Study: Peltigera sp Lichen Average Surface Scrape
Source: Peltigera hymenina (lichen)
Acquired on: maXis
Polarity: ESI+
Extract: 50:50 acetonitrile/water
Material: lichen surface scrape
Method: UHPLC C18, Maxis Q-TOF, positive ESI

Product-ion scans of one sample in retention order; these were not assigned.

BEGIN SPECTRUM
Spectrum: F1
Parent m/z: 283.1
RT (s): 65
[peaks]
74.3:7
126.5:9
131.0:7
140.0:7
146.9:7
156.0:7
167.8:7
171.0:7
171.0:9
175.0:12
186.0:8
192.0:7
192.0:23
193.0:8
201.0:7
201.6:8
202.1:17
211.4:7
213.9:8
227.9:9
239.4:7
240.1:8
244.9:8
245.9:17
254.0:7
280.9:7
283.0:7
283.1:100
END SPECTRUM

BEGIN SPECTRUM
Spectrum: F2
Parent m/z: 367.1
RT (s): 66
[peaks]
47.4:6
116.2:5
140.1:4
147.1:8
149.0:7
150.7:4
165.1:4
167.0:5
179.0:5
183.1:9
185.0:7
193.1:4
202.1:4
203.1:5
226.6:4
237.1:4
259.7:4
267.1:4
274.1:4
275.1:4
275.9:4
280.7:4
284.1:5
294.1:5
331.1:4
365.1:45
367.0:4
367.1:100
END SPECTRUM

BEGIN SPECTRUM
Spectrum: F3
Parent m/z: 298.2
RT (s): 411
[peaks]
62.8:7
74.9:7
75.1:7
84.4:8
118.0:7
123.0:7
126.4:9
140.0:8
161.1:8
165.9:8
167.1:17
167.1:7
167.9:7
168.1:7
189.0:8
192.1:9
193.1:15
193.1:10
205.8:9
231.9:7
236.9:7
254.9:7
256.0:7
257.2:11
257.9:8
296.1:8
296.1:31
298.2:100
END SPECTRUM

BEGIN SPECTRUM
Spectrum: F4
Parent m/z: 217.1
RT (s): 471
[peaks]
61.1:6
62.3:7
91.3:6
91.8:8
102.9:5
112.2:9
126.0:5
127.7:8
130.9:8
131.0:7
136.0:6
172.6:6
174.9:5
177.0:5
186.9:7
189.6:5
192.3:5
194.9:5
195.6:6
203.9:8
210.5:6
215.1:14
217.0:8
217.0:8
217.1:100
END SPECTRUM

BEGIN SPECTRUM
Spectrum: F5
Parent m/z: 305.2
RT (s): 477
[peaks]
91.3:9
94.2:7
146.9:12
168.4:8
173.1:8
177.1:8
187.1:9
192.8:7
197.1:8
198.9:8
209.0:9
209.8:7
210.9:7
224.9:10
225.9:8
228.9:7
240.9:8
242.1:8
244.9:8
245.9:8
255.0:8
282.9:11
284.0:6
296.4:8
299.9:8
305.2:100
END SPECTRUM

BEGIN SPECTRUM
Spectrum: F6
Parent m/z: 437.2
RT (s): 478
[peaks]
94.1:4
128.0:4
140.8:4
162.9:3
176.9:4
193.0:4
208.1:4
218.6:3
300.9:4
302.9:3
315.3:5
321.0:4
332.1:4
342.4:4
343.1:4
356.8:5
357.3:7
366.3:4
366.4:4
384.7:4
389.0:4
391.2:4
391.4:4
410.5:4
415.3:4
419.1:5
427.5:4
437.2:100
END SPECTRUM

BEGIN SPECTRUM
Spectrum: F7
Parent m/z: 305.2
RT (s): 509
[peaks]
125.6:8
130.8:9
151.0:7
153.1:9
172.1:6
177.1:6
191.9:9
207.1:8
217.9:6
222.9:9
225.0:10
225.9:8
227.1:6
231.1:7
237.9:6
247.1:8
252.4:8
258.0:7
258.9:6
262.9:7
263.9:18
269.0:7
275.5:9
299.9:7
303.6:8
305.0:7
305.1:7
305.2:100
END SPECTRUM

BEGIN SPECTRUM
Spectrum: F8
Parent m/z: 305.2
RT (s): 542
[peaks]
75.5:7
88.5:7
89.5:7
105.9:8
123.9:7
128.0:7
192.8:7
199.4:10
212.1:7
214.9:7
217.5:8
219.9:7
226.9:7
231.9:7
241.0:8
245.9:9
263.9:8
272.2:8
276.1:7
281.0:7
281.1:9
281.9:9
283.7:9
286.9:15
289.2:10
302.9:9
303.1:9
305.2:100
END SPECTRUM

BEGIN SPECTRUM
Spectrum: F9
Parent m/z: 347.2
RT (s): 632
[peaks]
125.6:2
136.9:3
139.1:3
161.7:3
175.9:3
179.8:4
199.4:3
204.0:2
206.1:2
210.0:3
210.1:3
214.4:3
217.8:3
230.7:3
232.1:4
239.5:3
240.0:3
241.2:3
246.9:3
277.2:3
280.3:3
302.0:3
306.9:3
307.7:3
318.1:3
347.0:2
347.2:3
347.2:100
END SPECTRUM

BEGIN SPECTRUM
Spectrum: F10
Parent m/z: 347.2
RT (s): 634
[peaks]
91.7:1
91.8:2
115.9:1
130.4:1
135.0:1
156.2:1
161.1:1
170.3:1
181.7:1
185.0:1
190.1:1
194.6:1
197.9:1
208.9:1
241.2:1
244.9:1
250.4:1
251.6:1
277.5:1
285.7:1
309.4:1
313.4:1
313.6:1
330.8:1
345.2:1
346.9:1
347.1:2
347.2:100
END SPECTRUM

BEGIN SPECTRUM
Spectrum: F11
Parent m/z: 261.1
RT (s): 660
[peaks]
72.3:5
79.3:5
91.2:4
95.8:5
176.1:4
191.9:7
195.7:5
196.0:5
213.0:6
223.7:9
227.9:5
247.2:4
258.9:6
261.1:100
END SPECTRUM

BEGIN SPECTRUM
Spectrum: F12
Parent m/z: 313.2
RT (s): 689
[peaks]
99.7:10
100.4:8
123.7:9
135.9:7
182.2:7
191.4:7
206.3:7
224.3:11
245.9:8
271.1:6
273.9:8
275.9:11
282.9:7
293.3:8
293.8:9
296.3:7
304.9:8
310.3:5
311.2:7
311.3:21
313.0:8
313.1:8
313.2:100
END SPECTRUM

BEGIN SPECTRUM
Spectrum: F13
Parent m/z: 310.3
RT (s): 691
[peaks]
50.9:11
93.2:9
97.1:7
111.1:9
155.4:10
159.7:10
167.1:7
174.5:7
210.2:7
231.4:10
239.7:8
244.8:8
252.0:9
258.4:10
267.9:8
269.4:8
270.2:10
271.2:9
275.2:7
275.2:9
290.9:8
291.2:8
294.9:11
307.2:7
308.1:7
310.3:100
END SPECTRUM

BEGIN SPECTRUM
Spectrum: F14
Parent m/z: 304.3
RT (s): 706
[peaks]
52.6:3
90.1:2
122.2:2
137.2:2
140.9:2
151.5:2
169.7:3
186.6:2
201.2:3
204.3:3
204.8:2
225.9:2
246.8:3
256.3:7
257.3:4
259.2:3
262.9:2
263.7:2
263.9:4
263.9:4
275.0:3
283.9:2
286.1:2
288.7:3
295.7:2
302.4:2
304.1:4
304.3:100
END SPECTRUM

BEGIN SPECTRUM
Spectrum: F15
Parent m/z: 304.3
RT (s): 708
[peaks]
91.5:1
99.6:1
100.3:1
121.1:1
121.9:2
136.8:1
144.9:1
162.8:1
163.5:1
169.2:1
190.4:1
200.1:1
206.2:1
210.8:1
216.6:1
237.9:1
239.9:1
241.2:1
243.0:1
256.3:8
257.3:1
262.9:2
271.9:2
280.3:1
286.3:2
290.4:2
292.1:1
304.3:100
END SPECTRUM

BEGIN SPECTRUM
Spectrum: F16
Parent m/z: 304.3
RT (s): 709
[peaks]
79.9:10
91.4:9
92.7:8
106.1:8
125.6:12
127.1:8
151.0:9
161.6:11
167.4:10
179.9:8
186.9:10
188.0:9
199.2:8
202.9:9
222.4:9
223.8:9
235.8:8
239.5:13
250.4:9
256.3:39
256.9:9
257.3:8
258.3:9
287.3:9
295.7:8
303.9:8
304.1:11
304.3:100
END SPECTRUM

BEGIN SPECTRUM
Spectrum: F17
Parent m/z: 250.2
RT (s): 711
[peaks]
63.0:6
101.4:8
125.0:7
141.5:6
149.1:7
156.1:7
167.9:7
191.1:6
197.8:7
197.9:10
200.9:7
207.2:6
208.9:6
208.9:7
211.9:7
214.9:6
219.9:7
226.1:8
227.0:13
227.9:8
228.4:8
229.9:6
230.5:8
231.9:7
240.5:7
247.9:8
248.1:6
250.2:100
END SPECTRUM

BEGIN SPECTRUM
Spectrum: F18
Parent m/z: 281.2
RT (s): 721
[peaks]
72.2:4
122.8:5
137.1:5
145.0:5
152.1:4
153.7:4
160.7:5
171.1:10
174.7:5
175.2:6
175.9:5
177.1:8
183.5:6
186.2:5
201.0:4
214.5:4
214.9:4
233.1:4
234.1:5
234.9:4
236.1:5
240.1:4
257.4:4
268.3:5
271.0:5
279.2:8
280.9:5
281.2:100
END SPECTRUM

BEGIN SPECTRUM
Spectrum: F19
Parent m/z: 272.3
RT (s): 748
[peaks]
60.3:6
107.3:7
118.7:6
120.1:6
130.5:5
147.6:6
154.0:6
158.2:6
159.0:11
177.0:5
184.0:7
188.0:7
201.1:6
201.9:6
207.0:8
227.1:6
230.0:5
250.5:5
269.5:7
270.1:5
270.3:8
270.4:8
272.2:6
272.3:4
272.3:100
272.3:7
END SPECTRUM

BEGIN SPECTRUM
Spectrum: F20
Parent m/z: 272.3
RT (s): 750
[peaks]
48.6:4
61.6:3
103.1:3
110.4:3
120.9:4
126.1:3
127.3:3
128.9:5
130.6:3
135.8:3
152.8:3
156.4:4
159.0:7
160.5:4
171.7:3
176.1:3
198.0:4
202.7:3
220.1:4
227.9:4
230.0:4
237.4:3
247.7:3
263.2:3
267.6:3
270.3:12
272.2:3
272.3:100
END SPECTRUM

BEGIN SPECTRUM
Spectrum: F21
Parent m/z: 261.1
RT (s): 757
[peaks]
55.0:4
58.4:4
80.5:5
87.3:5
134.4:4
147.1:4
149.8:4
156.1:4
158.3:4
158.3:5
158.4:3
166.3:4
175.7:5
177.0:3
199.9:3
208.9:4
222.7:4
236.8:5
237.9:4
241.0:4
246.1:5
261.1:100
261.2:30
END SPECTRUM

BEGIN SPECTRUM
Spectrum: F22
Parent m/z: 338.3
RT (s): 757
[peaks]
50.4:8
105.9:7
142.0:7
157.2:7
199.0:8
209.1:9
216.2:7
228.6:9
231.0:8
239.2:8
252.1:7
277.9:8
290.2:7
307.6:11
336.2:8
338.1:5
338.2:9
338.3:100
END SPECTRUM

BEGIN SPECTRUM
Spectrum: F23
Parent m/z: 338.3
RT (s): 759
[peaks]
82.1:10
97.4:10
118.8:10
136.6:10
147.9:14
156.1:9
173.0:10
191.6:9
205.7:12
214.1:10
219.8:14
238.2:11
240.8:11
267.2:9
271.4:10
278.1:12
280.3:13
285.8:11
286.4:9
289.9:9
294.0:12
301.2:11
313.9:11
314.9:10
315.5:11
319.3:9
320.3:10
338.3:100
END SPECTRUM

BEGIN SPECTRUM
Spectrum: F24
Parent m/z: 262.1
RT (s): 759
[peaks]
62.4:36
71.8:34
84.9:41
110.2:38
126.5:45
132.8:34
142.8:32
144.4:34
149.0:33
156.1:31
182.9:45
193.9:32
195.0:40
206.4:43
212.0:38
217.8:40
227.1:33
227.5:32
234.7:38
240.1:33
241.0:31
245.2:42
246.5:33
253.8:36
260.2:38
262.1:100
262.2:61
262.2:60
END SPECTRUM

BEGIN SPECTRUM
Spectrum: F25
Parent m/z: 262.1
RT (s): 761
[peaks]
45.3:21
59.2:16
65.2:14
84.5:17
88.8:14
113.9:17
114.8:17
116.9:17
129.3:15
137.5:19
139.6:14
154.0:13
155.4:18
160.0:18
162.2:17
183.9:13
188.2:16
189.3:15
199.6:20
207.0:16
207.3:18
208.8:20
217.6:15
242.2:14
248.1:23
260.2:14
262.1:100
262.2:17
END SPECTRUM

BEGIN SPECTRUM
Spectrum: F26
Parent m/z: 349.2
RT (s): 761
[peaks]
49.3:5
63.6:5
70.0:5
70.6:5
99.0:4
111.1:6
135.5:5
150.9:5
191.9:5
229.9:5
232.9:5
253.9:4
267.3:5
268.0:4
268.9:6
276.4:4
307.2:5
309.9:5
319.4:5
325.5:5
330.3:5
331.3:4
335.5:5
337.4:5
337.8:5
347.2:7
347.3:4
349.2:100
END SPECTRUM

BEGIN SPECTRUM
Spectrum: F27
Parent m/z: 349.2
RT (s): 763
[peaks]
64.3:10
145.1:9
171.1:9
173.1:9
197.6:7
202.8:8
219.1:10
234.9:8
238.5:12
243.4:7
252.0:11
325.0:8
330.1:7
330.3:7
332.8:8
339.1:7
349.2:100
349.3:9
349.3:9
349.4:9
349.5:8
END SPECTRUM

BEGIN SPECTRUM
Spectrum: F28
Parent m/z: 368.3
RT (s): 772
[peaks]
51.7:4
72.1:3
116.5:4
121.2:4
123.8:3
139.0:3
155.1:4
159.0:3
159.1:3
162.1:3
175.1:3
184.3:3
185.1:3
197.7:3
205.8:3
225.1:3
231.2:3
238.4:4
253.0:3
261.0:3
265.2:4
268.7:3
281.3:6
282.3:100
318.5:5
327.8:4
344.9:3
368.3:12
END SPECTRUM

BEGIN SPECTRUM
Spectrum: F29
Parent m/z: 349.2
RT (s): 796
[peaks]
104.4:4
119.7:4
122.1:6
127.4:4
135.1:4
211.4:4
225.9:4
231.7:4
249.2:11
253.1:5
264.5:4
269.9:4
282.0:5
283.9:5
285.4:5
287.5:4
302.4:4
314.2:4
329.2:4
329.9:5
334.3:5
336.5:4
344.4:5
346.1:4
347.2:5
347.3:5
348.8:4
349.2:100
END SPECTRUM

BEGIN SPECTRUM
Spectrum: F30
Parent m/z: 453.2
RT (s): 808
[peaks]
120.7:5
129.2:5
174.0:6
174.2:5
193.6:5
215.5:7
218.9:5
236.9:6
239.2:5
244.7:9
253.9:5
283.8:6
311.3:5
311.8:5
328.4:6
340.9:6
375.8:6
380.4:5
384.8:5
388.2:5
395.0:6
409.2:7
411.3:6
420.2:6
431.4:6
438.7:5
451.3:7
453.2:100
END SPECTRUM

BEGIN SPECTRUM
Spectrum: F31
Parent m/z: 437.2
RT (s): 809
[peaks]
104.8:2
121.4:2
130.3:2
134.3:2
165.2:2
192.4:2
197.0:2
220.6:2
238.9:2
239.2:5
240.9:2
283.3:2
284.4:2
296.3:2
300.1:2
318.1:2
322.2:2
347.3:2
359.5:2
365.4:2
403.0:3
412.3:2
421.4:8
422.4:2
437.0:2
437.1:2
437.2:100
437.4:3
END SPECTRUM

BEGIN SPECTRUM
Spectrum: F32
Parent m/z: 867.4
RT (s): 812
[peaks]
83.4:3
125.4:2
164.1:4
233.0:3
237.7:3
300.6:2
314.3:3
325.8:3
339.6:3
353.9:3
364.8:3
391.4:3
406.4:3
437.6:3
438.2:3
447.0:2
451.4:3
453.2:100
454.2:25
454.3:3
455.2:14
456.2:9
468.0:2
484.2:3
515.8:3
820.0:2
837.1:3
867.5:3
END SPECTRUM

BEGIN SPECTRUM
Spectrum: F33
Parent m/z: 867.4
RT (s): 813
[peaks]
70.8:5
119.1:6
127.9:8
140.4:7
192.2:8
251.2:6
265.9:7
311.9:7
344.8:5
345.1:5
393.4:6
411.3:8
415.9:6
433.4:6
437.3:7
450.2:5
453.2:100
453.7:6
453.8:9
454.1:6
454.2:41
455.2:16
504.1:5
540.1:5
609.3:5
769.0:5
847.9:5
865.0:6
END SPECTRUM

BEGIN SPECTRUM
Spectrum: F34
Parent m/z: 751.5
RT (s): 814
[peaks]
316.7:1
337.1:1
337.2:1
337.2:100
338.2:18
339.2:4
437.2:23
438.2:8
END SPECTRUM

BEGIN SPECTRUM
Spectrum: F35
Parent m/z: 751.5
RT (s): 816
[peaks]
85.2:6
146.0:6
169.0:5
219.1:4
264.9:5
270.7:5
272.5:6
279.0:5
279.1:6
284.6:5
293.2:9
307.7:6
335.9:5
337.2:100
338.2:15
339.2:9
344.3:5
372.7:8
374.3:5
423.8:5
437.2:26
438.2:9
440.5:5
453.1:5
481.1:5
484.2:6
501.3:5
539.0:5
END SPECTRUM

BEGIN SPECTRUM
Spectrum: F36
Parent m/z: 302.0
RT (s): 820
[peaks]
66.7:62
117.0:60
123.1:60
126.4:59
136.5:52
149.6:68
151.1:53
170.1:64
175.4:54
185.2:53
187.0:64
189.9:53
189.9:67
202.6:59
207.0:52
221.0:100
229.5:56
230.1:53
233.9:57
239.0:72
241.5:67
243.1:69
248.0:60
256.0:54
260.9:60
274.0:70
280.9:54
295.2:60
END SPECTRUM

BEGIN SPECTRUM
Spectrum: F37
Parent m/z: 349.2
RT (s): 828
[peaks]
85.2:4
102.9:4
120.9:4
149.1:4
159.0:4
165.2:4
168.6:4
180.4:4
191.1:4
193.9:4
198.1:4
210.1:4
219.2:5
223.4:4
243.1:4
250.2:4
250.5:4
263.7:4
279.1:5
304.8:4
307.2:4
315.3:4
327.9:7
331.3:5
343.8:4
349.0:4
349.2:100
349.2:11
END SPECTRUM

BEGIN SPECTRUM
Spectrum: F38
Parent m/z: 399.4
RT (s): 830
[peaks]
54.7:6
60.5:6
128.0:7
145.4:6
157.1:7
179.9:10
222.0:9
254.1:7
263.1:7
283.3:8
286.7:8
299.1:7
302.0:6
305.9:6
310.0:6
310.3:100
310.4:6
311.3:31
312.3:10
313.3:6
333.9:6
341.9:6
343.3:6
391.2:6
397.2:16
397.3:19
399.2:5
399.4:24
END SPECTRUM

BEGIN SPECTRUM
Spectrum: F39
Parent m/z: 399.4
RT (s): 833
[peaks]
57.1:7
90.1:8
97.1:9
100.3:7
108.5:8
110.6:8
116.2:7
125.6:9
158.2:9
166.8:7
184.2:7
208.0:8
235.3:9
283.3:15
296.3:7
302.2:9
306.6:8
310.3:100
311.3:21
312.3:21
320.3:7
332.9:7
373.3:7
397.2:7
397.3:43
397.5:7
399.3:11
399.4:96
END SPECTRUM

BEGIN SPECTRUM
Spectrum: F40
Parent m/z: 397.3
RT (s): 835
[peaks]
72.8:8
81.8:7
127.1:8
179.9:9
207.4:9
232.7:7
247.1:9
250.7:11
259.7:9
287.0:9
296.9:9
306.3:9
309.2:8
310.3:44
310.9:10
311.3:18
337.2:11
344.5:9
353.9:8
356.7:8
375.2:8
377.2:9
377.8:11
380.3:8
380.3:11
393.2:8
397.1:8
397.3:100
END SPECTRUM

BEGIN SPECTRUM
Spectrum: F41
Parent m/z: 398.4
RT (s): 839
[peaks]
79.6:4
95.1:4
103.0:4
139.0:4
149.5:4
152.8:4
157.0:5
183.0:5
193.5:4
224.4:4
229.2:5
268.0:5
284.9:4
309.3:37
310.3:6
310.3:9
311.3:6
312.9:6
318.0:5
328.4:4
343.0:4
345.6:5
364.2:7
367.2:4
375.1:5
379.6:4
396.3:7
398.4:100
END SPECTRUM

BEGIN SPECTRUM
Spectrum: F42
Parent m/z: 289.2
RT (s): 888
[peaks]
62.3:6
68.5:9
81.5:8
83.6:9
88.7:11
89.1:7
102.3:7
112.3:7
120.0:7
131.3:10
136.3:8
165.8:6
175.9:10
177.0:25
181.0:8
185.5:7
199.9:8
214.1:10
222.2:7
233.1:30
234.1:8
260.9:9
265.2:8
274.1:9
288.9:7
289.0:7
289.2:100
END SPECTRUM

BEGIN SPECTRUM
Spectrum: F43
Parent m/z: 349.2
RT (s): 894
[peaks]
44.9:9
86.8:5
100.6:6
105.8:6
145.6:6
153.3:6
208.9:8
209.8:9
216.1:6
239.6:5
249.2:8
251.2:6
252.2:6
266.3:6
274.6:6
289.2:16
289.6:5
294.6:6
307.2:5
318.3:5
327.4:6
329.2:7
333.3:5
347.2:6
349.1:7
349.2:100
349.3:6
END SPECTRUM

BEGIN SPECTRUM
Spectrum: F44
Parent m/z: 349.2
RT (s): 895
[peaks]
150.7:3
160.0:5
165.1:3
167.3:4
169.1:3
181.7:4
211.9:4
226.9:3
227.2:4
230.1:3
233.1:4
235.2:4
251.2:5
265.9:3
266.1:4
281.9:3
289.2:12
290.2:6
290.2:4
307.2:3
326.3:4
333.2:4
333.3:3
340.4:4
348.9:4
349.1:3
349.2:100
349.3:6
END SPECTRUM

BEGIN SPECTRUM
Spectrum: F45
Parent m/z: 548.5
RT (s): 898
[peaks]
63.8:8
112.1:7
122.3:6
169.1:7
169.3:9
208.7:7
219.2:31
220.2:10
220.2:7
239.1:7
241.2:8
270.3:52
271.3:15
278.0:8
288.3:11
377.1:7
402.1:7
415.9:7
419.9:7
482.1:7
484.1:7
487.1:7
502.9:8
510.0:7
538.6:7
539.5:9
539.7:10
548.5:100
END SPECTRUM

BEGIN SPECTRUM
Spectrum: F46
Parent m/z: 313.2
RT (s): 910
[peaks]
54.2:10
96.2:7
115.9:7
132.3:8
149.1:7
149.3:8
151.0:7
156.9:7
165.5:7
168.9:7
171.0:7
182.6:7
189.0:7
190.0:8
190.1:7
193.0:7
210.5:7
212.9:7
221.0:7
252.6:7
254.7:7
257.2:7
271.2:15
289.2:8
311.1:7
311.2:13
313.2:100
313.3:7
END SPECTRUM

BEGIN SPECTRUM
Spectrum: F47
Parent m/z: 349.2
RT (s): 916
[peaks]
48.3:6
82.9:5
93.1:5
114.3:5
123.0:7
142.0:6
159.0:6
194.0:8
236.1:6
260.8:5
283.0:5
333.1:5
347.2:7
349.2:100
349.2:12
END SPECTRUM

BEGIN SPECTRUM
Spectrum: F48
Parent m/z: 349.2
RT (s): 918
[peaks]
88.8:2
94.8:3
116.2:3
150.0:3
151.1:3
185.1:2
200.0:2
206.2:3
207.1:3
225.3:2
229.1:2
234.8:3
237.9:2
242.0:3
243.1:2
244.6:3
263.9:3
280.0:3
282.6:2
300.1:3
319.1:2
331.3:2
336.0:2
347.1:3
347.3:3
348.9:2
349.2:100
349.3:3
END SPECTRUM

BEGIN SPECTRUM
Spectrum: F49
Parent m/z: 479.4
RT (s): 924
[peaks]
63.7:5
67.3:6
99.0:5
99.9:6
125.1:7
144.8:6
151.0:5
193.1:7
195.1:5
209.2:6
225.1:9
234.7:6
252.2:5
267.1:5
321.3:19
387.7:6
416.0:5
417.7:6
421.4:10
423.4:6
461.4:32
462.4:17
463.4:8
464.4:5
472.7:6
477.3:24
477.4:5
479.4:100
END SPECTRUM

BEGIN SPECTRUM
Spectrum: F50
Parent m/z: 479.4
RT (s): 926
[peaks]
125.1:8
133.3:10
171.0:9
194.0:8
226.1:9
227.1:7
253.9:8
267.1:10
279.0:9
317.3:8
321.3:55
322.3:11
322.3:8
339.0:8
380.1:9
411.0:10
421.4:13
422.4:11
423.4:12
435.1:8
436.8:8
461.4:55
462.4:30
463.4:16
464.4:11
477.3:11
479.3:20
479.4:100
END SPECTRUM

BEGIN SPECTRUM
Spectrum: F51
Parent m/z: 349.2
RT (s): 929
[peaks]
77.9:3
122.6:3
137.1:3
140.0:3
148.2:3
150.0:3
153.3:3
189.4:3
190.0:3
190.9:3
198.2:4
201.5:4
204.8:3
212.2:3
228.7:3
243.2:3
254.9:3
286.1:4
287.1:4
310.4:3
325.2:3
328.4:4
347.3:3
349.1:3
349.2:100
349.2:7
349.4:3
349.6:3
END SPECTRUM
